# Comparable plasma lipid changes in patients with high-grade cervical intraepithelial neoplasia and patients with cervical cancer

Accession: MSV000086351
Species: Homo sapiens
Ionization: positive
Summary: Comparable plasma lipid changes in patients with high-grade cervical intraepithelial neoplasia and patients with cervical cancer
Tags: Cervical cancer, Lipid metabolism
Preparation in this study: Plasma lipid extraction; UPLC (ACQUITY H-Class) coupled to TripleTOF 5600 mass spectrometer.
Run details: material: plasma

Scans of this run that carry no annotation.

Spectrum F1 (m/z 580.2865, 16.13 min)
301.130 (rel. 42)
301.135 (rel. 100)
301.140 (rel. 69)
301.152 (rel. 31)
302.136 (rel. 47)
302.143 (rel. 95)
302.148 (rel. 69)
302.158 (rel. 21)
580.289 (rel. 79)

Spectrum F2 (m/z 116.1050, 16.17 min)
72.083 (rel. 5)
74.099 (rel. 100)

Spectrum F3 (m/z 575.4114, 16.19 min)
59.065 (rel. 25)
575.405 (rel. 100)
575.419 (rel. 92)

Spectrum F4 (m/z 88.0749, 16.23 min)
88.074 (rel. 1)
88.110 (rel. 13)
88.111 (rel. 46)
88.113 (rel. 100)
88.114 (rel. 92)
88.115 (rel. 38)
88.117 (rel. 14)

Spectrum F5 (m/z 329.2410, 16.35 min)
98.986 (rel. 40)
174.987 (rel. 20)
176.985 (rel. 20)
250.997 (rel. 20)
251.002 (rel. 27)
252.987 (rel. 27)
252.996 (rel. 60)
253.003 (rel. 40)
329.243 (rel. 100)

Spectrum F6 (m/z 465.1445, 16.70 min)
301.141 (rel. 80)
407.226 (rel. 39)
432.110 (rel. 39)
448.106 (rel. 39)
448.112 (rel. 80)
465.143 (rel. 100)

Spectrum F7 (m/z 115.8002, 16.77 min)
72.080 (rel. 5)
74.098 (rel. 100)

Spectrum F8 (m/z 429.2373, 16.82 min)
59.060 (rel. 20)
173.023 (rel. 13)
429.237 (rel. 100)

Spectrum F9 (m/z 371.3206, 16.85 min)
59.060 (rel. 77)
59.067 (rel. 77)
355.068 (rel. 77)
371.319 (rel. 100)

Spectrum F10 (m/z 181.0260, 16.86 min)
122.972 (rel. 25)
122.975 (rel. 25)
122.982 (rel. 50)
139.997 (rel. 56)
140.002 (rel. 31)
150.984 (rel. 19)
163.992 (rel. 19)
181.027 (rel. 100)

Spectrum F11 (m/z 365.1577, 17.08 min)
59.063 (rel. 6)
365.154 (rel. 68)
365.160 (rel. 100)

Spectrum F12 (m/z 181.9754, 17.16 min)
121.959 (rel. 28)
139.964 (rel. 36)
141.002 (rel. 8)
163.960 (rel. 16)
163.966 (rel. 32)
163.969 (rel. 32)
181.975 (rel. 44)
181.979 (rel. 100)

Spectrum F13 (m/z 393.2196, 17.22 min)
59.068 (rel. 65)
149.022 (rel. 100)
150.024 (rel. 100)
151.030 (rel. 100)

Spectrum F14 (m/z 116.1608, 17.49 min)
72.081 (rel. 5)
74.099 (rel. 100)

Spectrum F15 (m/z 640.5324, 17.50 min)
596.969 (rel. 10)
640.532 (rel. 100)

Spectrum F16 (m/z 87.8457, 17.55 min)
88.111 (rel. 39)
88.113 (rel. 89)
88.114 (rel. 100)
88.115 (rel. 45)
88.117 (rel. 17)

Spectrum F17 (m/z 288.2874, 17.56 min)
213.155 (rel. 15)
213.164 (rel. 21)
227.207 (rel. 10)
229.027 (rel. 10)
230.241 (rel. 10)
253.205 (rel. 10)
253.221 (rel. 10)
271.257 (rel. 100)
271.264 (rel. 90)
271.271 (rel. 68)
271.275 (rel. 21)
288.287 (rel. 84)

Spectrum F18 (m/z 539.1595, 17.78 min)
522.132 (rel. 22)
539.157 (rel. 100)

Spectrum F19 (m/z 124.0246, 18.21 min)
80.033 (rel. 14)
82.922 (rel. 14)
82.994 (rel. 14)
82.997 (rel. 44)
83.001 (rel. 58)
83.059 (rel. 14)
83.064 (rel. 28)
83.069 (rel. 28)
96.045 (rel. 14)
105.953 (rel. 14)
124.023 (rel. 100)

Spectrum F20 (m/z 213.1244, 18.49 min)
59.077 (rel. 22)
88.109 (rel. 33)
127.085 (rel. 33)
135.119 (rel. 22)
153.056 (rel. 22)
154.120 (rel. 22)
171.075 (rel. 44)
171.116 (rel. 44)
213.127 (rel. 100)

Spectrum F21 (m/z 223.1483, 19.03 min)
149.021 (rel. 54)
149.028 (rel. 43)
207.029 (rel. 22)
223.147 (rel. 100)

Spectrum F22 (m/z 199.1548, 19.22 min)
98.973 (rel. 23)
98.976 (rel. 32)
98.980 (rel. 32)
111.112 (rel. 23)
111.119 (rel. 29)
157.974 (rel. 32)
158.009 (rel. 90)
158.016 (rel. 100)

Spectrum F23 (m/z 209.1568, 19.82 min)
125.069 (rel. 15)
167.096 (rel. 10)
167.118 (rel. 10)
167.122 (rel. 15)
191.149 (rel. 10)
209.154 (rel. 46)
209.160 (rel. 100)
